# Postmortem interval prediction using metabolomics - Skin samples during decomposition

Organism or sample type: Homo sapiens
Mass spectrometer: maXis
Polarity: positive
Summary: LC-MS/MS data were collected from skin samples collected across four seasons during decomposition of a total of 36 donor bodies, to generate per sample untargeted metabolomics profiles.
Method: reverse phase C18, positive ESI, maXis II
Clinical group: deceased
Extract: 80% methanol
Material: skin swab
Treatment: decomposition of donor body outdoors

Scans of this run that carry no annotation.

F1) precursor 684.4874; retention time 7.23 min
163.0733=12
171.1376=89
177.1119=12
199.1468=12
227.2043=22
255.2343=34
337.1028=100
338.1096=14
351.2639=12
352.2821=12
365.1270=20
681.3691=12
682.4284=15
684.4935=27

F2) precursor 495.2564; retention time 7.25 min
147.1229=6
171.1333=7
228.2118=7
253.1698=6
255.2365=14
256.2564=7
263.2274=6
282.2704=8
283.2808=7
383.1280=7
439.1876=12
493.3035=10
493.3414=20
495.2587=100

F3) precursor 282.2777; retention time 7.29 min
86.0508=11
95.0847=9
97.0979=24
109.0999=18
121.1007=20
135.1154=10
139.1151=11
177.1671=12
195.1763=9
235.0619=10
239.1815=10
247.2474=17
261.2368=11
282.2739=100

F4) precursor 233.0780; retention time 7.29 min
106.0311=100
157.1366=56
211.0290=41

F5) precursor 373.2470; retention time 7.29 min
99.0439=10
106.0777=25
106.0886=27
119.0811=8
123.1205=8
129.0345=7
149.0302=9
149.0608=9
311.2898=13
312.2366=7
355.3573=7
365.1487=8
371.2135=13
373.2444=100

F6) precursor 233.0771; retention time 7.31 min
203.0715=3
233.0760=100

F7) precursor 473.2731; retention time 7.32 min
113.0221=29
157.0079=30
185.0129=51
213.0123=25
231.0134=34
287.0617=37
315.1439=24
343.0667=30
343.0855=25
343.1358=38
344.1320=28
417.1833=28
417.2141=29
471.3179=100

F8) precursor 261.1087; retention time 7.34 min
109.1106=9
127.0776=6
179.1135=9
207.1739=12
217.1419=6
219.2103=2
225.1534=6
245.2193=8
261.1118=100

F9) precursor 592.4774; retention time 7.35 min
161.1324=7
225.0697=6
255.2397=10
276.9841=7
277.2173=20
279.2274=15
295.2256=16
297.2490=8
307.2610=6
310.3073=100
311.3120=26
589.3708=10
590.3577=9
592.4816=37

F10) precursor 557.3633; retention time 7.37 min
183.0912=7
227.0697=7
227.1639=22
233.0548=7
255.2328=9
263.2423=11
267.1550=9
298.1460=10
303.1131=11
414.2795=7
555.3511=9
555.3835=7
555.4388=8
557.3641=100

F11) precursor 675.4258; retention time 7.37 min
98.9869=64
133.0850=19
147.1215=18
171.0980=16
269.1096=17
295.1728=22
337.1014=74
365.1336=100
395.2425=19
505.3688=16
672.4086=17
673.3348=27
673.4322=31
675.4337=62

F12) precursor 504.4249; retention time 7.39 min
238.1665=4
310.3082=100
311.2578=3
311.3144=28
312.3181=2
504.4255=43

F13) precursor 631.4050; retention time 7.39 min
98.9868=11
270.1429=6
275.1975=6
297.0262=7
315.0195=7
335.2207=8
351.2587=10
379.2845=8
410.3637=6
427.1447=6
501.2877=7
628.4044=7
629.4061=17
631.4095=100

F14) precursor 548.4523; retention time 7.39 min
93.0698=7
168.0689=6
172.1380=6
189.1112=6
267.1387=7
267.1780=6
282.1857=7
283.1767=6
310.3105=100
311.3179=18
472.2866=6
505.4365=6
546.3463=6
548.4604=39

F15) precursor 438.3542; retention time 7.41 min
95.0887=15
96.0910=9
99.1186=8
119.0883=7
127.1017=8
221.1348=9
222.1239=8
259.2046=8
277.2092=8
283.2629=100
284.2695=11
419.3628=15
421.3017=9
422.3696=13

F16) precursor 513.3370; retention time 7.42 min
107.0918=53
115.0722=45
135.0427=44
143.0777=46
171.1312=45
177.1012=57
207.0564=49
227.2017=93
255.2423=47
258.1693=55
278.2157=45
337.1673=44
365.1236=50
441.2794=100

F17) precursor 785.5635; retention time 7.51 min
98.9831=11
159.0658=10
227.1328=10
228.1154=11
276.0176=11
283.2605=100
284.1965=12
284.2711=30
293.1457=13
416.3503=12
459.3576=11
719.4824=44
720.5038=15
782.4970=11

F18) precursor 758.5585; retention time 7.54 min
134.0922=10
255.2377=20
282.1902=10
283.2130=11
283.2614=100
284.2589=24
285.2687=13
466.3374=14
675.4564=11
697.4521=12
697.5225=23
698.5116=22
738.4598=10
758.5640=34

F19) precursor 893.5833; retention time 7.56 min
119.0903=6
183.1082=5
250.1389=5
326.1799=5
353.2194=5
361.2416=6
439.2074=5
556.4368=5
575.3394=5
889.6006=8
890.6182=5
891.4781=9
891.6022=6
893.5804=100

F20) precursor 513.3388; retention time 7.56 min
121.0977=5
170.1480=6
205.1932=5
211.1293=7
217.1930=7
237.1228=5
256.1133=6
257.1125=7
277.1925=5
285.1308=6
293.2036=8
305.2461=5
320.2633=5
513.3383=100

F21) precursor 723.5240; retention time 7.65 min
93.0656=4
177.1171=5
211.1255=5
227.1390=4
227.1964=6
228.2116=7
291.2728=5
309.2770=100
310.2816=21
411.3102=5
720.4498=12
720.4949=27
721.4943=11
723.5222=17

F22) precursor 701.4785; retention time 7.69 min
98.9484=2
111.0427=2
171.1397=3
181.0932=2
199.1736=2
200.1028=3
229.0441=2
337.0623=3
394.1301=3
697.4391=6
698.4493=24
699.4342=11
699.4633=14
701.4803=100

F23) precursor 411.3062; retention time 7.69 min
93.0706=10
98.9840=22
127.1154=9
207.0083=11
238.2103=7
243.1344=15
247.2148=8
265.2566=9
277.2598=8
393.3617=7
395.3005=9
395.3346=11
395.3905=8
411.3056=100

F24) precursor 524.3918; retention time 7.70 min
141.0957=5
165.1170=5
201.1053=5
226.2001=5
237.2184=5
238.2165=6
245.1388=5
281.1429=5
311.2614=9
506.3892=5
507.2784=5
507.3583=7
522.3710=5
524.3898=100

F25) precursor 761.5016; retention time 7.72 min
171.1378=11
227.1932=10
241.1797=8
255.2316=15
257.0858=7
283.2676=13
419.2359=8
444.1953=7
670.4713=7
758.5486=11
759.4605=9
759.5027=10
759.5547=8
761.5019=100

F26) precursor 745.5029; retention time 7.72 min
98.9710=3
98.9840=2
227.1749=2
227.2031=4
239.1257=2
254.1405=2
283.2578=3
300.2495=2
311.2633=2
366.2545=2
399.2855=2
605.3359=2
743.4823=7
745.5039=100

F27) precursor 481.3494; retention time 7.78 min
87.0481=2
97.1028=2
109.1036=5
149.1303=2
163.1098=2
168.1363=2
171.1004=7
198.1271=2
227.1225=2
314.6994=2
465.3592=3
479.2710=2
479.3355=14
481.3509=100

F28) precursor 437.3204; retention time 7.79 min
98.9662=4
98.9863=11
135.0915=3
140.0106=2
163.0804=2
167.1465=3
195.1242=2
317.1902=3
321.1276=3
339.2845=3
342.3166=2
435.2677=5
435.3599=3
437.3228=100

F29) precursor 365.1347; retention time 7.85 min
95.0525=33
99.0494=100
235.1250=83
329.2622=70
329.2881=59
347.2303=46
363.2471=65

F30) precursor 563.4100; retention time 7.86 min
143.1058=43
171.1408=13
199.1615=16
199.1730=19
207.1029=16
207.1375=62
227.1991=100
228.2070=14
251.1269=21
267.1553=14
298.1215=13
560.3563=15
560.3895=13
561.3703=18

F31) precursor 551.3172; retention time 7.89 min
124.1268=5
156.0851=4
167.1144=5
171.1312=6
177.1272=5
188.1080=5
191.1965=4
207.1086=5
227.2023=14
311.2802=7
411.2457=4
477.2339=4
549.3730=100
551.3193=17

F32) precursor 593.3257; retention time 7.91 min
133.1079=11
207.1381=9
255.2317=11
277.1943=8
283.2691=12
293.2028=14
379.2794=9
497.3872=8
537.2247=14
537.2671=10
538.2717=7
591.3249=11
591.4316=15
593.3336=100

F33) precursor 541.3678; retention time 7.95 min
97.0526=10
98.9852=9
163.0679=9
168.9559=10
195.0042=11
237.0822=13
239.1220=19
246.9794=11
257.1397=23
258.1756=10
262.1418=10
539.3477=11
539.3978=10
541.3655=100

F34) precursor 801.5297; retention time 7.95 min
116.0734=11
117.0901=12
161.1209=11
184.0786=22
211.0932=12
283.2727=14
337.1012=13
411.2298=12
423.2128=11
423.2556=16
425.3194=12
798.5987=11
799.5029=45
801.5391=100

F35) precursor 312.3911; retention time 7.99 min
141.1620=1
145.1777=1
149.0917=1
185.1941=1
211.1771=1
247.2690=1
256.2755=3
256.3205=17
257.3193=6
293.2667=3
295.2391=1
295.2787=1
310.3610=6
312.3901=100

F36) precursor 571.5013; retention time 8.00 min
165.0485=17
183.0759=8
193.0517=8
211.0615=10
212.0816=6
239.0702=13
257.0845=100
258.0906=7
313.1573=38
369.2307=22
443.3233=25
444.3271=5
499.3205=5
499.3901=15

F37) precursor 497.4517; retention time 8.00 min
175.1451=22
177.1621=18
185.1135=25
195.1832=20
195.2078=22
213.1844=21
219.2191=18
227.2521=19
259.2572=18
313.1520=34
337.3549=23
393.3337=22
495.4803=35
497.4534=100

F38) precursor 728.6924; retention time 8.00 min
99.0072=92
101.1208=43
175.1688=65
185.1287=40
193.1260=41
227.2463=53
239.1919=46
261.1858=100
311.3637=59
367.3923=41
379.3818=60
725.6617=81
726.6490=39
726.6734=40

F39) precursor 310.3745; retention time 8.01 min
128.1314=3
142.1458=2
169.1688=2
175.1506=3
176.1891=2
179.1508=2
198.2372=2
201.0612=2
213.2108=2
256.2899=3
256.3172=6
273.2496=2
275.2606=3
310.3748=100

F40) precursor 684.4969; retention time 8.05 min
98.9872=42
171.1379=49
177.1143=43
200.1302=45
227.1947=100
228.1673=77
261.1945=45
310.2912=70
311.2036=41
311.2912=73
321.0786=48
425.1373=53
667.4321=42
681.5203=52

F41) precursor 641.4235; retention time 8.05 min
233.0753=6
255.2281=8
256.2223=11
263.1456=6
277.2077=6
283.2629=8
311.2940=5
383.1293=5
456.7926=6
468.3229=9
602.4719=6
639.3117=9
639.4478=35
641.4261=100

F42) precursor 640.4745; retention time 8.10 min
89.0633=14
129.1277=9
156.1057=9
173.0978=10
227.1822=10
283.1492=8
293.2147=8
311.2568=20
311.2963=95
312.2719=20
312.3054=16
588.4260=9
637.4758=12
640.4689=100

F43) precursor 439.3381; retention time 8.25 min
98.9416=7
98.9850=100
99.0759=8
134.1020=6
139.0567=6
171.1392=7
227.1928=7
231.1656=8
239.1424=8
239.2376=7
379.3011=25
401.2731=5
437.2697=6
439.3387=39

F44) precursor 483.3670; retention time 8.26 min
109.0990=14
199.1290=20
216.1393=12
226.2228=14
229.1372=50
241.2132=14
254.2403=13
298.2150=10
313.2643=49
338.2395=11
465.2962=11
467.3658=36
481.3767=13
483.3691=100

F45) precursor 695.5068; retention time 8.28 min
171.0821=5
171.1383=100
172.1384=16
227.1990=95
228.1382=6
228.2057=30
229.2068=5
255.2266=7
303.2156=4
411.2600=5
635.4445=6
635.4779=5
636.4785=4
692.5858=7

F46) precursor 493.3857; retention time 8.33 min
109.1015=11
110.1121=6
167.1416=7
190.1662=6
199.1620=7
235.1274=12
235.1970=7
255.2408=6
275.2274=6
313.2776=7
401.3401=8
475.3290=8
475.3727=9
493.3859=100

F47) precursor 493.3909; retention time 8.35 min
95.0831=77
171.1180=61
189.0854=60
199.1263=69
215.0931=61
225.0774=62
229.1450=74
265.2448=61
339.2845=57
344.8559=61
377.2969=59
403.3570=56
419.3463=100
475.3577=85

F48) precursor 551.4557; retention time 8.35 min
109.1015=13
171.1362=98
172.1403=38
199.1689=25
200.1681=23
227.1978=100
228.1727=30
228.2040=86
229.2068=20
249.2170=16
277.2168=40
295.2199=40
296.2202=13
379.3529=13

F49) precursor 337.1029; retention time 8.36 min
163.1088=17
236.8878=7
293.2044=12
337.1063=100

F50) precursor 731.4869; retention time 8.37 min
224.0891=2
227.2036=5
261.1460=3
339.0413=3
351.2823=3
352.3528=4
419.2339=3
447.2226=5
498.3627=3
727.5047=2
728.4976=9
728.5327=10
729.5153=11
731.4862=100

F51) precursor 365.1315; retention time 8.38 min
137.1162=80
145.0842=100
180.1481=71
247.1430=43
323.2387=71
325.3172=60

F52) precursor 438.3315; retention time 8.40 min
93.0732=9
95.0518=16
98.9838=100
141.1591=6
148.1317=9
153.0828=15
157.1105=8
165.0998=6
184.1299=6
202.1476=8
239.1413=38
367.3719=6
379.3042=24
380.2980=15

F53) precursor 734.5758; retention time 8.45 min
198.1822=7
226.2151=100
227.2049=28
254.2491=6
255.2303=8
270.2450=3
282.2799=3
283.2655=5
402.3221=14
552.3990=7
584.4836=4
731.4648=4
732.5203=3
734.5756=51

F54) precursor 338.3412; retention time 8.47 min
111.0624=100
121.0932=92
151.8780=27
163.1494=74
211.1565=66
229.1791=40
243.2166=73
251.7738=52
277.8605=37
279.2313=67
303.2799=82
321.2979=66
321.3211=59
322.3145=38

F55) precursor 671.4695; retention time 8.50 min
135.0826=12
216.1336=13
227.1926=16
255.2432=12
263.2432=12
267.0829=13
283.2569=12
284.2680=12
668.4799=38
668.5164=62
669.3218=16
669.4187=23
669.4899=45
671.4718=100

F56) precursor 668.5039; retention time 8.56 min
87.0606=2
109.1001=2
176.1307=2
217.1058=2
227.1235=2
293.2184=2
446.3348=4
447.3585=3
468.3326=2
649.5190=2
665.4565=2
665.4981=2
666.5368=2
668.5040=100

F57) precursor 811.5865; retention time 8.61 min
171.1372=82
172.1427=10
199.1707=18
200.1729=4
227.2014=25
228.2032=4
255.2308=100
256.2354=16
283.2615=2
751.5549=21
752.5455=6
753.5655=2
809.5815=4
811.5829=3

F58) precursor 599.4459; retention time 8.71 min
115.0788=9
133.0793=10
141.0884=11
207.1761=9
227.1869=14
285.2477=13
295.1335=10
297.2563=11
300.1329=9
314.2269=9
314.3167=9
544.4066=10
560.4749=10
599.4494=100

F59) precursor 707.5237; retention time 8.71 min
143.1048=26
171.1376=83
172.1500=5
189.1045=9
199.1669=91
227.1298=5
227.1995=100
228.2083=16
255.2312=93
256.2315=7
283.2597=31
354.3728=6
705.5012=8
705.5569=7

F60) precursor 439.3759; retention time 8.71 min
98.9847=100
113.0884=19
139.1094=14
238.9530=20
239.1416=8
315.1398=9
379.2917=12
421.3127=13
421.3642=29
425.3676=13
437.3561=26
